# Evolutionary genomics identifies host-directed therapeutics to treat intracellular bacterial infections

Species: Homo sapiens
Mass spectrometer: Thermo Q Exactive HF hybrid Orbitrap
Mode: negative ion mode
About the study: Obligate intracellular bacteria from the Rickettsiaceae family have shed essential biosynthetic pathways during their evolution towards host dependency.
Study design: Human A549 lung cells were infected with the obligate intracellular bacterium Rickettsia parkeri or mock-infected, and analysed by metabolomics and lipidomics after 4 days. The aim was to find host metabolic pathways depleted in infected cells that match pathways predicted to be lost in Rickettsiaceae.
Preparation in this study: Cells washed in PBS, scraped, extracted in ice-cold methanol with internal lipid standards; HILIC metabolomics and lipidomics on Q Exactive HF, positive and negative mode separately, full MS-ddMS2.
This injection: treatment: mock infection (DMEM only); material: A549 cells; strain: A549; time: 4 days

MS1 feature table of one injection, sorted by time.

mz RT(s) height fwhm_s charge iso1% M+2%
749.5830 317 4.0e6 4 1 44 15
1548.1199 318 2.1e6 8 1 98 -
720.4987 318 2.0e7 4 1 47 12
760.5151 318 9.1e6 4 1 50 20
875.5673 318 4.7e6 4 1 56 18
810.5302 318 2.1e6 4 1 45 -
800.5497 318 1.9e6 5 - - -
790.5620 319 9.0e7 5 1 49 13
776.5463 319 5.3e7 5 1 47 13
812.5463 319 3.4e7 4 1 53 15
838.5616 319 1.1e7 4 1 54 -
786.5307 319 9.5e6 4 1 41 79
774.5513 319 2.3e6 4 - - -
774.5321 319 2.1e6 5 1 46 -
739.5128 319 3.3e6 4 1 25 -
1522.1053 319 2.7e6 4 1 94 46
716.5238 319 2.3e6 4 - - -
746.5123 320 6.4e6 4 1 49 14
758.5800 320 3.2e6 4 1 48 13
852.5775 320 1.9e6 7 1 68 -
863.5672 320 2.9e7 6 1 51 17
866.5934 320 3.2e6 7 1 55 -
580.4952 322 3.3e6 4 1 42 10
597.4856 322 1.7e6 4 1 39 -
816.5777 322 4.9e7 11 1 50 13
802.5619 322 3.1e7 10 1 50 -
688.4934 322 1.4e7 5 1 39 -
594.5111 322 5.3e6 4 1 41 9
799.5620 324 4.9e6 10 1 43 -
788.5464 324 1.5e8 5 1 47 -
901.5830 324 2.0e7 4 1 55 17
748.5522 324 2.2e6 5 1 39 -
1546.1054 324 2.2e6 4 1 95 -
738.5096 326 1.9e7 5 1 45 13
636.2785 326 1.1e7 4 1 30 5
842.5932 327 1.2e7 15 1 50 17
828.5774 327 7.4e6 14 1 53 -
889.5830 327 2.7e7 12 - - -
891.5894 327 4.4e6 12 1 29 -
778.5613 327 1.9e6 4 1 42 16
